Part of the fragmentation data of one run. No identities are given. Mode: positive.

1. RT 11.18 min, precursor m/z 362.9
52.3 6
56.0 6
91.0 7
110.9 6
151.3 6
159.0 90
159.3 6
182.9 6
183.3 6
196.1 6
227.0 100
227.0 11
228.0 7
285.0 6
361.1 8
361.2 14
363.2 10
363.2 8

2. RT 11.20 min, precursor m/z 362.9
73.9 6
76.9 6
85.5 6
98.5 8
108.2 6
159.0 100
161.0 9
226.8 7
226.9 6
227.0 74
227.2 7
282.3 7
321.9 6
360.4 6
361.2 10
361.2 7
361.2 10
363.2 9

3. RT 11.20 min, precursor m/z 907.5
226.9 100
227.1 11
228.0 17
294.9 14
362.9 34
430.9 17
452.5 17
566.9 12
583.3 28
634.9 22
702.9 11
770.8 24
839.5 74
840.5 71
841.5 28
842.5 16
907.2 10
907.5 40

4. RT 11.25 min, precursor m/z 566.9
154.4 9
159.0 30
227.0 100
294.9 56
298.9 7
339.3 8
362.9 73
363.9 15
364.9 17
430.9 79
431.9 19
432.9 8
457.9 9
498.9 8
563.6 8
563.9 10
565.3 9
566.6 18

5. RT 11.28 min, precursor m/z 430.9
102.9 4
154.5 5
159.0 16
227.0 100
252.9 4
294.9 12
331.3 4
362.9 4
373.2 6
428.3 4
429.3 4
431.2 4

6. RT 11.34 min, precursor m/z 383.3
108.0 10
164.0 8
175.1 14
201.1 9
205.1 14
231.1 8
259.1 11
261.1 14
315.2 23
317.2 8
342.2 100
342.4 10
343.2 29
344.2 30
345.2 13
381.3 15
383.2 15
383.3 15

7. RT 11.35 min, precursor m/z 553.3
270.3 4
283.3 4
339.4 5
348.7 5
439.3 4
441.2 14
442.2 6
443.2 5
495.7 5
497.3 100
498.3 23
508.5 6
509.6 4
516.3 6
534.5 4
539.3 6
550.6 14
551.6 11

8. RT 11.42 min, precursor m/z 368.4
101.1 4
252.9 5
282.3 69
282.9 4
283.3 21
298.5 4
301.0 4
301.2 5
308.3 15
309.3 4
312.3 8
324.3 4
326.3 4
326.3 52
327.3 14
368.4 100
368.4 8
368.5 4

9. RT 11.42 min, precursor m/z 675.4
159.0 22
201.0 7
246.0 8
284.9 9
312.2 7
336.9 9
424.5 6
463.2 8
472.9 7
576.2 8
624.9 6
642.4 6
654.4 7
670.0 8
672.5 8
673.5 8
675.4 100
675.5 10

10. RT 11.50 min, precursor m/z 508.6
144.5 6
172.1 6
172.2 6
254.3 6
256.3 10
257.3 7
270.3 6
284.3 9
371.8 6
417.2 6
442.3 6
467.1 6
471.1 6
471.3 6
506.5 6
506.6 8
508.5 100
508.7 11

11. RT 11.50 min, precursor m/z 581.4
149.1 8
159.0 8
226.9 17
242.9 8
256.3 13
284.3 8
311.9 11
320.9 8
362.9 8
379.9 8
547.8 9
565.6 8
577.9 9
578.9 9
579.6 9
581.3 9
581.4 100
581.5 11

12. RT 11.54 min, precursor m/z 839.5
159.0 4
226.9 16
231.0 4
271.0 5
291.2 2
294.9 3
329.0 3
362.9 5
430.9 15
498.9 5
566.9 16
583.3 26
584.3 9
585.3 3
634.9 7
702.9 4
837.6 4
839.5 100

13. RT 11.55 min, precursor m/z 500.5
159.0 22
172.1 5
227.0 100
227.9 5
294.9 13
307.2 5
320.9 8
362.9 14
387.2 5
388.9 5
430.9 5
435.2 5
440.4 5
497.5 6
497.8 6
498.3 5
498.6 5
500.5 19

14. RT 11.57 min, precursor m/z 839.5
159.0 3
201.0 2
226.9 17
301.2 2
329.0 2
362.9 9
430.9 9
498.9 4
566.9 11
583.3 15
584.3 10
585.2 3
634.9 5
702.9 7
703.8 2
770.9 4
837.6 4
839.5 100

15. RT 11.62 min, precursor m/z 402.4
132.1 7
150.1 14
151.1 4
160.0 3
172.2 2
201.0 3
253.7 3
266.0 3
400.2 2
400.3 3
400.3 5
400.4 5
402.4 100

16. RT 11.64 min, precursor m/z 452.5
97.1 7
137.7 7
184.9 12
228.2 6
240.3 7
259.0 6
261.0 6
315.2 9
449.2 9
452.3 7
452.5 100

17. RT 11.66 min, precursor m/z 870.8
227.0 100
362.9 11
430.9 35
498.9 15
533.3 15
535.3 9
566.9 16
592.3 20
593.3 15
594.3 15
634.9 12
702.9 14
832.0 9
867.6 15
868.6 10
868.7 12
870.7 10
870.8 10

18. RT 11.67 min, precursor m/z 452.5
103.6 6
179.0 6
189.2 10
191.0 5
200.2 7
226.9 8
261.0 9
370.8 6
371.2 7
452.3 6
452.5 100
452.8 7

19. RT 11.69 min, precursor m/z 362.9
159.0 59
160.0 5
160.0 5
227.0 100
228.0 7
229.0 5
300.9 4
331.2 5
332.1 4
350.3 5
360.3 7
361.1 8
361.2 9
361.3 5
361.4 4
363.0 6
363.2 5
363.2 12

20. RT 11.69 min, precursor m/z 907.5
159.0 12
226.9 83
313.3 10
362.9 25
363.9 8
430.9 21
498.9 8
566.9 10
583.3 33
584.2 8
634.9 36
702.9 19
770.8 12
839.5 100
840.5 50
841.5 30
905.6 11
907.5 53

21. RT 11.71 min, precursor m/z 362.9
67.1 4
106.1 3
135.8 3
140.8 4
159.0 53
159.3 5
160.7 4
227.0 100
251.2 3
295.0 3
302.2 3
320.1 5
323.0 3
326.8 4
361.2 3
361.2 4
363.2 11

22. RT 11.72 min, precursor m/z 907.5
159.0 20
227.0 75
362.9 13
362.9 18
430.9 16
499.9 10
566.9 31
583.3 31
584.3 17
634.9 19
638.9 10
702.9 29
770.9 14
838.9 16
839.5 100
840.5 64
841.5 25
907.5 82

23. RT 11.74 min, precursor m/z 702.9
103.0 5
146.0 4
156.0 4
159.0 18
207.1 4
226.9 59
228.0 6
270.4 5
294.9 20
362.9 19
430.9 100
431.9 22
432.9 6
495.3 5
498.9 33
532.3 5
566.9 27
634.9 6

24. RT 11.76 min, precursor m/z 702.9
159.0 12
227.0 32
228.0 7
294.9 4
320.9 8
362.9 20
364.9 6
430.9 100
431.9 8
498.9 25
499.9 6
566.9 26
567.9 5
634.9 5
699.0 5
699.5 5
700.5 5
702.9 5

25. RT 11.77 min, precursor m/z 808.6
104.2 6
146.1 100
172.1 7
198.0 7
200.9 7
226.9 27
229.4 6
299.4 6
301.2 6
301.2 6
363.9 6
430.9 14
506.9 6
518.4 6
561.5 6
643.1 8
805.6 10
808.5 7

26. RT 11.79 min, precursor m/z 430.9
54.9 5
159.0 34
192.9 7
226.9 100
228.0 10
229.0 6
229.2 3
252.9 6
294.9 8
295.0 7
311.3 7
362.9 7
429.3 4
429.4 5

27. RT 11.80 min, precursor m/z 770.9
109.1 11
159.0 30
176.9 11
191.1 11
221.1 9
227.0 100
227.0 13
228.0 9
294.9 9
362.9 17
430.9 59
473.1 11
498.9 29
499.9 18
566.9 31
599.1 11
634.9 13
635.9 15

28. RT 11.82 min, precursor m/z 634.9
122.4 9
152.6 8
159.0 29
159.0 8
160.0 9
227.0 100
255.3 8
294.9 15
362.9 79
363.9 9
430.9 45
432.9 12
464.5 8
483.6 10
496.6 9
498.9 24
499.9 9
634.5 8

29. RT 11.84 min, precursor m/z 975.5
159.0 23
227.0 100
345.0 16
362.9 47
430.9 31
432.9 16
566.9 20
634.9 18
702.9 37
703.9 13
770.9 27
838.8 34
839.5 71
840.5 29
841.5 18
907.5 26
908.5 18
975.5 39

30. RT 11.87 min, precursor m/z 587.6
159.0 9
172.1 12
174.9 10
182.9 10
226.9 9
247.2 9
281.9 8
339.3 9
383.9 9
384.9 10
388.9 8
521.0 9
544.5 5
585.4 17
587.4 16
587.5 100
587.6 9

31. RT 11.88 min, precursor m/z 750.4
159.0 16
226.9 24
243.9 9
320.9 8
379.9 11
409.2 9
440.2 9
447.9 15
705.5 10
709.4 100
710.4 40
711.4 42
712.4 27
725.5 9
746.8 13
747.8 26
748.8 11
750.5 10

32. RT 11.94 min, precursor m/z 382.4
108.0 7
159.0 7
167.2 7
172.1 8
184.9 10
186.3 6
216.9 7
220.0 9
269.9 8
282.3 7
304.3 9
317.6 9
327.3 6
340.3 6
342.2 9
352.2 6
382.3 7
382.4 100

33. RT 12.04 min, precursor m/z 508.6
169.2 9
256.3 9
258.3 8
259.1 9
268.3 9
270.3 8
282.3 10
284.3 9
371.2 10
392.4 10
430.1 9
439.1 13
466.2 9
473.3 10
492.5 9
506.5 14
506.6 8
508.6 100

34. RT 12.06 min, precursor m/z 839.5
154.8 5
159.0 10
226.9 52
228.0 8
230.0 6
320.2 5
362.9 13
430.9 16
500.9 6
566.9 12
583.2 32
584.2 23
634.9 9
702.9 23
770.8 5
837.5 6
837.6 7
839.5 100

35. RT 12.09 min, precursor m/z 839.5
159.0 4
226.9 45
271.0 4
329.0 7
430.9 14
432.9 4
498.9 9
499.0 4
566.9 24
583.0 4
583.3 33
584.3 14
634.9 5
702.9 13
704.9 7
770.8 6
839.5 100
839.7 4

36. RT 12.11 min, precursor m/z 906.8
227.0 100
228.0 15
294.9 18
362.9 57
363.9 26
430.9 71
498.9 22
566.9 14
634.9 24
702.9 27
770.8 49
772.9 15
839.5 70
839.8 15
840.5 40
842.5 13
873.4 15
906.8 30

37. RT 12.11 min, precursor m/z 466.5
227.0 15
241.7 10
242.3 8
243.3 7
463.3 11
464.5 16
466.3 6
466.5 100

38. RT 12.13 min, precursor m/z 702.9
91.0 6
131.0 4
146.1 5
159.0 18
226.9 69
228.0 6
294.9 7
341.5 5
362.9 29
430.9 100
431.9 15
498.9 34
499.9 6
566.9 12
634.9 5
636.9 5
681.5 5
700.7 5

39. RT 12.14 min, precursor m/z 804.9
119.2 11
122.1 9
123.1 14
146.1 32
159.0 21
175.0 10
227.0 100
293.0 8
362.9 20
363.9 8
420.4 12
429.5 8
430.9 32
498.9 31
522.6 11
633.4 8
635.9 12
702.9 9

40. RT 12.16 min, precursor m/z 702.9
135.1 7
146.1 7
159.0 37
160.0 8
161.0 6
227.0 100
331.2 6
362.9 26
397.0 6
427.2 7
430.9 33
437.2 7
498.9 29
499.9 8
566.9 8
700.7 6
702.6 7
702.9 7

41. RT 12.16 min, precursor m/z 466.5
159.0 5
263.1 7
397.1 6
398.4 6
423.2 6
426.2 8
464.5 13
466.3 8
466.5 7
466.5 100
466.7 7

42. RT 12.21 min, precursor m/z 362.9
76.6 5
122.3 5
132.2 4
146.1 5
159.0 82
159.2 6
226.9 100
229.0 5
263.2 5
293.0 5
293.2 4
294.9 4
295.2 5
360.3 6
361.3 5
363.2 7
363.2 5
363.2 9

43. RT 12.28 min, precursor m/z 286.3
107.2 7
135.1 10
142.9 8
243.9 5
268.3 8
284.3 10
284.3 8
286.2 12
286.3 100
286.4 8

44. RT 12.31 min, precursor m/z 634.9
101.0 9
159.0 71
227.0 100
240.9 11
283.3 10
294.9 24
355.1 9
362.9 60
363.9 16
430.9 56
431.9 21
498.9 14
505.1 8
558.6 8
566.9 18
620.7 9
634.7 10
634.8 7

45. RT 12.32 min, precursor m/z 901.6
142.9 11
159.0 13
227.0 100
362.9 22
379.9 11
430.9 30
559.2 16
563.3 14
566.9 21
591.3 21
592.3 23
623.3 13
634.9 32
702.9 12
770.8 13
838.9 11
839.5 11
901.6 20

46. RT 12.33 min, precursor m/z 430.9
61.4 5
84.5 5
91.0 7
139.0 5
150.1 5
159.0 16
211.0 5
226.9 100
228.0 5
229.0 5
294.9 5
362.9 7
365.0 5
428.4 4
431.2 5
431.3 3

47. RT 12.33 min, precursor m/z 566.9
91.0 10
126.5 9
151.3 10
159.0 42
179.0 10
226.9 85
294.9 27
298.9 10
324.3 10
330.8 10
362.9 100
430.9 68
431.9 12
497.4 10
510.6 10
548.6 12
564.6 11
566.6 11

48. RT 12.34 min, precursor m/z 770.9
147.1 8
159.0 25
226.9 100
227.9 12
243.9 10
286.8 7
320.9 7
357.9 7
362.9 22
430.9 29
431.9 16
436.9 8
461.4 9
498.9 36
566.9 39
583.3 7
634.9 16
770.9 9

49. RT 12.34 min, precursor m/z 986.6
159.0 10
227.0 29
243.9 10
362.9 13
430.9 12
447.9 12
515.3 9
560.2 13
591.3 27
595.4 9
648.3 31
649.3 20
663.3 14
707.3 16
708.3 45
709.3 28
709.4 11
986.6 100

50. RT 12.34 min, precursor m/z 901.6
159.0 9
227.0 100
294.9 12
362.9 29
430.9 12
498.9 11
531.2 11
552.0 10
566.9 13
591.3 33
623.3 9
624.3 12
625.3 10
702.9 13
770.8 11
839.5 24
842.6 12
901.6 21

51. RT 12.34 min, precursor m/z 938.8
227.0 100
362.9 20
363.9 10
380.9 9
430.9 23
488.9 11
565.3 10
566.9 18
566.9 10
630.3 9
634.9 18
702.9 12
703.9 11
770.9 15
771.8 10
814.2 12
894.3 10
906.8 9

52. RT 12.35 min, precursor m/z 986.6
227.0 40
362.9 11
531.2 21
559.2 10
591.3 41
592.3 37
648.3 16
666.3 11
707.3 39
708.3 100
709.3 36
710.3 19
779.6 10
855.8 10
926.6 15
928.6 10
983.6 10
986.6 74

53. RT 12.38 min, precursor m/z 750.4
227.0 6
362.9 4
363.9 4
685.4 6
693.3 3
694.4 4
709.4 100
710.4 38
711.4 38
712.4 21
713.4 10
746.8 9
747.8 8
748.8 4

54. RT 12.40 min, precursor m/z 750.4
146.1 4
226.9 4
655.3 5
685.4 12
686.4 4
693.3 7
694.3 3
695.3 6
709.4 100
710.4 69
711.4 51
712.4 26
713.4 8
746.8 7
747.8 7
750.4 5

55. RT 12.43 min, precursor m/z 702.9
147.1 10
159.0 30
227.0 91
289.1 12
294.9 11
324.3 9
345.2 11
362.9 45
430.9 100
431.9 18
495.3 19
498.9 18
566.9 18
607.4 15
634.9 14
636.9 9
663.4 30
702.9 9

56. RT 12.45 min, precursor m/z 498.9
89.1 6
91.0 5
107.8 6
114.8 7
159.0 20
227.0 100
254.3 6
294.9 18
362.9 29
363.9 6
366.9 5
388.9 6
430.9 7
432.3 7
474.9 6
495.6 12
496.6 21
497.3 8

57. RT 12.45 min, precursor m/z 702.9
152.5 7
159.0 52
227.0 100
228.0 10
294.9 8
345.2 13
362.9 25
401.2 8
430.9 73
431.9 18
495.3 12
498.9 22
551.3 7
566.9 18
567.0 8
607.4 8
634.9 7
663.5 12

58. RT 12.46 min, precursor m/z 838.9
159.0 15
175.1 43
178.2 13
179.1 16
227.0 100
294.9 19
362.9 90
363.9 18
430.8 12
430.9 61
498.9 14
566.9 22
583.3 15
634.9 15
702.9 73
703.9 21
770.9 24
838.8 35

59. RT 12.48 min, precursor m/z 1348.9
685.4 100
686.4 52
687.4 12
1348.9 23

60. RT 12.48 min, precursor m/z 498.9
91.0 9
159.0 11
182.9 7
227.0 100
228.0 10
229.6 5
294.9 7
362.4 8
362.9 16
363.9 9
364.9 9
437.2 6
465.5 5
479.5 5
495.5 5
495.6 8
496.6 14
497.3 6

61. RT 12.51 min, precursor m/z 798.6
61.4 7
63.3 8
133.1 21
136.1 100
137.1 16
138.1 12
169.3 9
227.0 49
252.9 8
362.9 22
420.9 14
498.9 21
566.9 12
634.9 9
685.4 33
686.4 18
702.9 11
796.7 9

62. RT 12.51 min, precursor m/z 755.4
227.0 3
685.4 36
686.4 22
687.4 7
694.3 4
695.3 4
710.4 30
711.4 100
712.4 71
713.4 18
714.4 3
753.4 8

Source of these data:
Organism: Cyanobacteria
Instrument: maXis
Preparation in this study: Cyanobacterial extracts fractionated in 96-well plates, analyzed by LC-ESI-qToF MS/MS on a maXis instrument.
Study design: A library of chromatographic fractions from cyanobacteria collections was profiled by LC-MS/MS for molecular networking and natural product discovery. Runs are plate-well fractions plus DMSO and solvent blanks; no treatment comparison is designed.
Sample: method: LC-ESI-qToF MS/MS, maXis
Title: Cyanobacteria
